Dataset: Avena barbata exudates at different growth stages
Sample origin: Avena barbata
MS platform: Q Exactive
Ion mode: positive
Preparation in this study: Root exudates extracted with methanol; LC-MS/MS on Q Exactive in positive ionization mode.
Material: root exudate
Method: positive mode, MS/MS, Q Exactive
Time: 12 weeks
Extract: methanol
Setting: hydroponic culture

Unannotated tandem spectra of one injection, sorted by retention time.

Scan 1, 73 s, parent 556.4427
mz=57.071 int=154
mz=71.087 int=196
mz=73.066 int=57
mz=85.102 int=157
mz=87.045 int=57
mz=89.061 int=777
mz=117.092 int=55
mz=133.087 int=470
mz=177.113 int=173
mz=257.248 int=74
mz=301.275 int=48
mz=539.418 int=327
mz=540.423 int=49
mz=556.444 int=999

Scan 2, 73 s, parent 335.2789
mz=57.071 int=303
mz=71.087 int=445
mz=83.087 int=65
mz=85.102 int=506
mz=89.061 int=999
mz=99.118 int=56
mz=107.071 int=72
mz=133.086 int=548
mz=151.097 int=145
mz=177.113 int=140
mz=195.123 int=820
mz=196.127 int=45
mz=319.285 int=58
mz=335.280 int=570

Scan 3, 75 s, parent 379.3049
mz=57.071 int=241
mz=71.087 int=390
mz=83.086 int=74
mz=85.102 int=423
mz=89.061 int=999
mz=99.118 int=57
mz=133.086 int=741
mz=151.097 int=64
mz=177.113 int=176
mz=195.123 int=113
mz=229.217 int=60
mz=239.150 int=451
mz=363.312 int=283
mz=379.307 int=638

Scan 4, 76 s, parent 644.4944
mz=57.071 int=159
mz=71.087 int=177
mz=73.066 int=64
mz=85.102 int=148
mz=87.045 int=58
mz=89.061 int=807
mz=117.092 int=66
mz=133.086 int=474
mz=177.113 int=199
mz=221.139 int=40
mz=257.248 int=66
mz=301.275 int=46
mz=627.470 int=177
mz=644.496 int=999

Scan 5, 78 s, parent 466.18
mz=71.087 int=13
mz=85.102 int=18
mz=87.045 int=35
mz=89.061 int=46
mz=133.086 int=37
mz=177.113 int=15
mz=327.203 int=10
mz=337.025 int=127
mz=393.088 int=999
mz=394.091 int=90
mz=449.151 int=889
mz=450.154 int=116
mz=466.178 int=44

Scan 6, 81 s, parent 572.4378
mz=57.071 int=107
mz=71.087 int=191
mz=83.087 int=42
mz=85.102 int=224
mz=89.061 int=540
mz=117.092 int=51
mz=133.087 int=454
mz=141.165 int=46
mz=177.113 int=178
mz=229.217 int=48
mz=273.243 int=56
mz=415.255 int=49
mz=555.412 int=247
mz=572.439 int=999

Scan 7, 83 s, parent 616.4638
mz=57.071 int=125
mz=71.087 int=190
mz=83.086 int=46
mz=85.102 int=227
mz=87.045 int=51
mz=89.061 int=554
mz=117.092 int=60
mz=133.087 int=442
mz=177.113 int=175
mz=221.139 int=45
mz=229.217 int=44
mz=273.244 int=43
mz=599.439 int=179
mz=616.465 int=999

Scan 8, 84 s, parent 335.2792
mz=57.071 int=261
mz=71.087 int=383
mz=83.087 int=65
mz=85.102 int=468
mz=89.061 int=999
mz=99.118 int=46
mz=107.071 int=61
mz=133.086 int=633
mz=141.164 int=45
mz=151.097 int=117
mz=177.113 int=176
mz=195.123 int=823
mz=318.197 int=51
mz=335.280 int=628

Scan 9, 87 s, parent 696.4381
mz=87.045 int=146
mz=89.061 int=999
mz=90.064 int=21
mz=117.092 int=22
mz=131.071 int=52
mz=133.086 int=759
mz=175.097 int=44
mz=177.113 int=248
mz=221.139 int=56
mz=265.165 int=21
mz=309.192 int=23
mz=679.413 int=227
mz=680.419 int=36
mz=696.440 int=883

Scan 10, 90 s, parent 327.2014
mz=87.045 int=55
mz=89.061 int=999
mz=90.064 int=24
mz=98.985 int=86
mz=131.071 int=21
mz=133.087 int=839
mz=134.090 int=31
mz=174.993 int=39
mz=177.113 int=258
mz=219.124 int=28
mz=221.139 int=44
mz=239.150 int=40
mz=283.176 int=52
mz=327.203 int=407

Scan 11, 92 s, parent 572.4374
mz=57.071 int=115
mz=71.087 int=186
mz=83.087 int=51
mz=85.102 int=227
mz=89.061 int=565
mz=117.092 int=56
mz=133.087 int=473
mz=141.164 int=49
mz=177.113 int=183
mz=221.139 int=48
mz=273.244 int=48
mz=415.256 int=51
mz=555.413 int=251
mz=572.439 int=999

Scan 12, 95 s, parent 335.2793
mz=57.071 int=291
mz=71.087 int=433
mz=83.086 int=66
mz=85.102 int=497
mz=89.061 int=999
mz=99.118 int=52
mz=107.071 int=85
mz=133.087 int=650
mz=141.164 int=47
mz=151.097 int=140
mz=177.113 int=185
mz=195.123 int=934
mz=229.217 int=41
mz=335.280 int=776

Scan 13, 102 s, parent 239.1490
mz=87.045 int=13
mz=89.061 int=999
mz=90.064 int=24
mz=107.071 int=19
mz=133.087 int=569
mz=134.090 int=26
mz=151.097 int=51
mz=177.113 int=66
mz=195.123 int=61
mz=239.150 int=214

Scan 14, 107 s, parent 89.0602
mz=58.030 int=14
mz=70.066 int=320
mz=71.070 int=30
mz=72.045 int=999
mz=72.082 int=29
mz=73.049 int=22
mz=89.061 int=95

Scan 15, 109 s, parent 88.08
mz=70.066 int=234
mz=72.045 int=259
mz=88.077 int=999

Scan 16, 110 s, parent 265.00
mz=71.087 int=12
mz=107.071 int=16
mz=196.966 int=23
mz=223.978 int=437
mz=237.993 int=24
mz=241.988 int=999
mz=251.985 int=15
mz=256.004 int=331

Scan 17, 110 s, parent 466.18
mz=89.061 int=39
mz=104.932 int=11
mz=133.086 int=42
mz=177.113 int=21
mz=221.138 int=10
mz=337.025 int=147
mz=393.087 int=999
mz=394.091 int=81
mz=449.151 int=950
mz=449.348 int=13
mz=450.154 int=121
mz=450.275 int=18
mz=458.790 int=57
mz=466.178 int=53

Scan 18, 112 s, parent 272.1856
mz=87.045 int=12
mz=150.055 int=14
mz=193.159 int=19
mz=195.139 int=594
mz=196.142 int=42
mz=237.149 int=19
mz=255.160 int=999
mz=256.164 int=89
mz=272.187 int=15

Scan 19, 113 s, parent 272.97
mz=109.102 int=10
mz=195.139 int=515
mz=196.142 int=110
mz=237.149 int=12
mz=255.160 int=999
mz=256.120 int=17
mz=256.163 int=274
mz=272.971 int=179

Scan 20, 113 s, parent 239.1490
mz=87.045 int=22
mz=89.061 int=999
mz=90.064 int=27
mz=91.055 int=19
mz=107.071 int=28
mz=133.087 int=602
mz=134.090 int=25
mz=151.097 int=52
mz=163.076 int=20
mz=177.113 int=73
mz=195.124 int=81
mz=221.155 int=21
mz=239.149 int=198

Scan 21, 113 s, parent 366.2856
mz=57.071 int=166
mz=59.050 int=131
mz=71.087 int=256
mz=85.102 int=272
mz=87.045 int=164
mz=103.040 int=429
mz=103.076 int=121
mz=147.102 int=268
mz=163.097 int=634
mz=165.113 int=130
mz=191.092 int=233
mz=209.103 int=710
mz=229.217 int=123
mz=349.260 int=999

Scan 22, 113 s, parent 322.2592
mz=57.071 int=295
mz=71.087 int=455
mz=83.087 int=141
mz=85.102 int=576
mz=87.045 int=283
mz=103.040 int=627
mz=103.076 int=707
mz=107.071 int=233
mz=119.071 int=566
mz=121.087 int=162
mz=147.066 int=542
mz=165.076 int=999
mz=259.228 int=200
mz=305.233 int=853

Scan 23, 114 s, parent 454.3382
mz=57.071 int=158
mz=59.050 int=105
mz=71.087 int=243
mz=85.102 int=288
mz=89.061 int=239
mz=103.040 int=735
mz=103.076 int=195
mz=133.087 int=151
mz=147.066 int=119
mz=147.102 int=207
mz=229.217 int=98
mz=297.155 int=261
mz=437.312 int=756
mz=454.339 int=999

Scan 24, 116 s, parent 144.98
mz=62.930 int=103
mz=84.045 int=13
mz=84.082 int=18
mz=86.061 int=25
mz=86.097 int=15
mz=103.956 int=63
mz=121.967 int=999
mz=122.970 int=11
mz=144.983 int=47

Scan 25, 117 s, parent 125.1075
mz=56.051 int=12
mz=57.071 int=48
mz=69.046 int=999
mz=70.049 int=24
mz=82.066 int=28
mz=97.077 int=14
mz=111.021 int=128
mz=125.108 int=348

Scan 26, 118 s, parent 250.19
mz=59.050 int=10
mz=102.092 int=14
mz=116.108 int=17
mz=123.118 int=18
mz=196.966 int=15
mz=200.147 int=51
mz=223.978 int=779
mz=241.988 int=999
mz=250.192 int=84

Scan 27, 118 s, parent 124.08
mz=57.071 int=33
mz=67.055 int=8
mz=69.046 int=610
mz=79.055 int=16
mz=81.071 int=35
mz=89.061 int=20
mz=95.086 int=20
mz=96.082 int=9
mz=97.077 int=8
mz=107.061 int=7
mz=107.071 int=7
mz=111.021 int=131
mz=124.076 int=999

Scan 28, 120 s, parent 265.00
mz=196.967 int=16
mz=214.977 int=16
mz=223.978 int=559
mz=237.992 int=21
mz=241.988 int=999
mz=251.984 int=13
mz=256.004 int=339

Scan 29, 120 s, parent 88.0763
mz=58.030 int=6
mz=68.051 int=7
mz=70.066 int=237
mz=71.069 int=6
mz=72.045 int=195
mz=88.077 int=999

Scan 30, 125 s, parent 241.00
mz=182.082 int=24
mz=205.123 int=56
mz=209.060 int=25
mz=213.993 int=999
mz=223.133 int=51
mz=223.978 int=590
mz=224.092 int=47
mz=232.004 int=673
